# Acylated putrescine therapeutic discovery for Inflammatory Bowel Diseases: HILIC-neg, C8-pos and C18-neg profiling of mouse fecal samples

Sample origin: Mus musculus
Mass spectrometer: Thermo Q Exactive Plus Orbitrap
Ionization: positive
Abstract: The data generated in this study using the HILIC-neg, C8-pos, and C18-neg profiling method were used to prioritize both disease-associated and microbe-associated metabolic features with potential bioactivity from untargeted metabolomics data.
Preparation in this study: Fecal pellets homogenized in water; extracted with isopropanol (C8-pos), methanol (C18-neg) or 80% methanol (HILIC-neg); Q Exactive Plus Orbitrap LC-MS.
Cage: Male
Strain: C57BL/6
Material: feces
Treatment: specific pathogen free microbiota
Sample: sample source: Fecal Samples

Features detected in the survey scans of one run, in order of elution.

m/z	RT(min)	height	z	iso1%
693.619	9.52	1.3e6	1	25
688.199	9.52	4.8e5	1	32
672.641	9.52	3.3e5	1	16
660.590	9.52	8.9e5	1	41
638.608	9.52	6.4e5	1	47
730.574	9.52	4.7e5	1	47
666.640	9.53	7.4e5	1	48
688.621	9.53	6.7e5	1	51
575.501	9.53	5.3e5	1	37
684.649	9.53	4.8e5	1	49
628.552	9.54	3.0e5	1	54
786.645	9.55	4.8e5	1	57
791.601	9.55	1.1e6	1	43
852.650	9.55	2.6e5	1	67
664.588	9.56	1.5e6	1	43
857.604	9.56	3.1e5	1	65
678.603	9.56	2.8e5	1	52
718.632	9.56	3.1e5	1	42
679.431	9.56	4.6e5	1	58
696.650	9.57	2.8e5	-	-
676.531	9.57	2.5e5	1	60
629.591	9.57	4.8e5	-	-
704.616	9.58	1.6e6	1	43
720.612	9.59	7.1e5	1	42
698.630	9.59	4.9e5	1	41
612.575	9.60	3.1e5	-	-
628.587	9.60	1.1e6	-	-
635.501	9.61	7.4e5	1	44
341.305	9.61	4.8e5	1	23
506.493	9.63	4.5e5	-	-
610.577	9.64	3.7e5	1	47
580.603	9.64	2.6e5	1	45
596.561	9.64	9.2e5	1	40
314.277	9.64	4.0e5	1	11
830.708	9.65	5.5e5	1	50
266.284	9.65	3.6e5	-	-
617.491	9.65	2.8e5	1	35
852.690	9.65	8.2e5	1	53
746.627	9.65	6.4e5	1	55
626.591	9.65	3.2e5	1	44
724.646	9.65	2.9e5	1	59
802.518	9.66	7.9e5	3	144
640.624	9.66	4.8e5	1	43
662.606	9.67	4.8e5	1	42
913.236	9.67	3.3e5	3	137
655.643	9.68	7.0e5	1	23
676.621	9.68	1.2e6	1	46
654.640	9.69	1.5e6	-	-
620.598	9.70	2.5e5	1	42
722.605	9.71	4.3e5	1	40
600.572	9.71	3.4e5	1	47
882.701	9.72	2.8e5	-	-
622.614	9.72	1.2e6	1	46
567.456	9.72	4.7e5	1	47
644.595	9.72	1.1e6	1	48
612.575	9.72	4.8e5	1	46
860.719	9.72	3.1e5	1	54
813.568	9.73	4.9e5	1	60
674.606	9.73	4.5e5	-	-
652.625	9.73	3.6e5	-	-
604.603	9.73	3.3e5	1	44
536.438	9.73	3.0e5	1	49
688.622	9.73	4.1e5	1	44
654.604	9.73	3.7e5	1	45
661.517	9.74	2.9e5	1	51
666.640	9.74	5.2e5	-	-
710.667	9.75	2.9e5	1	42
613.407	9.75	2.8e5	1	34
732.649	9.75	2.5e5	1	48
627.533	9.77	4.4e5	1	43
664.624	9.77	4.0e5	1	51
648.629	9.77	8.6e5	1	46
718.633	9.78	2.9e5	1	44
670.612	9.78	1.2e6	1	49
686.608	9.78	4.3e5	-	-
648.573	9.79	5.7e5	1	47
712.648	9.79	3.0e5	1	44
579.571	9.79	2.6e5	-	-
751.565	9.79	2.6e5	1	59
696.651	9.79	2.6e5	-	-
734.628	9.80	5.3e5	1	53
596.598	9.80	6.1e5	1	45
859.643	9.80	3.2e5	1	54
950.931	9.82	9.6e5	1	94
775.564	9.82	3.5e5	1	44
573.522	9.82	3.4e5	1	39
753.582	9.82	9.6e5	1	58
624.629	9.83	4.8e5	1	49
951.266	9.83	1.6e6	3	92
646.612	9.83	4.7e5	1	42
956.607	9.83	2.5e5	3	164
584.541	9.85	2.9e5	1	39
570.525	9.85	9.5e5	1	42
575.480	9.85	7.5e5	1	37
714.639	9.85	5.0e5	1	48
719.595	9.85	3.8e5	1	48
676.621	9.85	3.1e5	1	45
654.639	9.85	2.9e5	1	42
671.559	9.87	1.2e6	1	48
666.604	9.87	8.6e5	1	47
644.595	9.87	5.6e5	1	45
622.613	9.88	1.3e6	1	44
896.716	9.89	4.3e5	1	62
874.735	9.89	4.1e5	1	49
847.642	9.90	2.6e5	1	62
720.648	9.91	9.8e5	1	48
465.467	9.91	1.1e6	1	33
698.666	9.91	1.0e6	1	49
513.464	9.91	8.3e5	1	32
491.482	9.91	3.5e5	-	-
487.449	9.91	3.2e5	-	-
740.655	9.93	2.8e5	1	58
522.525	9.93	2.6e5	-	-
688.621	9.93	9.9e5	1	46
666.640	9.93	8.9e5	1	44
656.582	9.93	4.2e5	1	44
835.644	9.93	3.8e5	1	59
658.611	9.93	3.4e5	1	48
636.629	9.94	3.7e5	-	-
702.637	9.95	3.7e5	1	43
680.655	9.95	3.0e5	1	58
685.413	9.95	7.0e5	1	51
546.525	9.95	5.2e5	1	37
669.441	9.95	5.0e5	1	54
674.642	9.97	3.0e5	1	40
607.566	9.97	1.2e6	1	42
652.661	9.97	5.2e5	1	45
710.667	9.97	3.8e5	1	48
732.648	9.97	3.4e5	-	-
748.643	9.99	9.7e5	1	47
726.662	9.99	5.4e5	1	52
656.619	10.01	4.4e5	1	47
341.305	10.01	4.2e5	1	23
663.532	10.01	3.9e5	1	47
541.475	10.01	3.3e5	-	-
540.469	10.01	4.7e5	-	-
571.488	10.02	3.2e5	-	-
823.642	10.03	7.5e5	1	60
638.645	10.03	3.0e5	1	57
828.651	10.03	2.8e5	1	66
818.687	10.04	4.1e5	1	50
629.548	10.04	5.4e5	1	46
631.564	10.04	4.6e5	1	51
857.707	10.05	2.7e5	1	35
861.658	10.06	1.0e6	1	57
856.703	10.06	5.3e5	-	-
744.593	10.06	3.4e5	1	49
749.548	10.06	3.2e5	1	56
636.629	10.08	7.2e5	1	44
835.644	10.08	3.0e5	1	51
658.611	10.08	2.8e5	1	54
682.671	10.08	7.7e5	1	50
704.653	10.08	6.4e5	1	50
536.438	10.09	8.5e5	-	-
712.682	10.10	8.0e5	1	50
648.629	10.10	5.3e5	1	43
734.664	10.11	7.6e5	1	47
584.562	10.11	2.9e5	1	46
832.526	10.11	4.2e5	-	-
628.604	10.11	2.9e5	-	-
831.523	10.12	6.1e5	3	163
672.627	10.13	8.7e5	1	48
650.645	10.13	8.2e5	1	42
522.525	10.13	6.6e5	1	38
620.577	10.13	6.2e5	1	59
673.575	10.13	4.1e5	1	51
716.653	10.13	3.5e5	1	41
668.619	10.13	3.2e5	1	44
527.480	10.14	3.3e5	1	31
572.541	10.14	3.6e5	-	-
577.497	10.15	3.2e5	1	45
694.671	10.15	3.1e5	1	53
648.608	10.15	4.1e5	1	56
653.564	10.15	3.2e5	1	54
538.454	10.16	4.0e5	-	-
654.622	10.19	4.4e5	1	43
624.629	10.19	2.7e5	1	47
832.703	10.20	1.5e6	1	54
397.383	10.20	4.0e5	1	31
536.438	10.20	1.3e6	1	48
535.430	10.21	2.8e5	-	-
1059.000	10.21	2.7e5	1	86
510.525	10.21	2.9e5	-	-
553.496	10.23	9.1e5	1	44
562.556	10.23	4.1e5	1	37
569.472	10.24	4.3e5	1	46
524.540	10.26	3.3e5	1	41
684.613	10.27	2.9e5	-	-
581.449	10.27	2.6e5	1	46
699.590	10.27	5.1e5	1	53
543.493	10.28	9.2e5	1	47
718.668	10.28	8.2e5	1	47
674.642	10.28	9.6e5	1	47
694.634	10.28	4.3e5	1	46
565.475	10.28	2.8e5	1	50
652.660	10.29	1.5e6	1	43
696.686	10.29	1.3e6	1	45
749.548	10.30	1.6e6	1	56
758.608	10.30	6.1e5	1	51
839.673	10.30	2.6e5	-	-
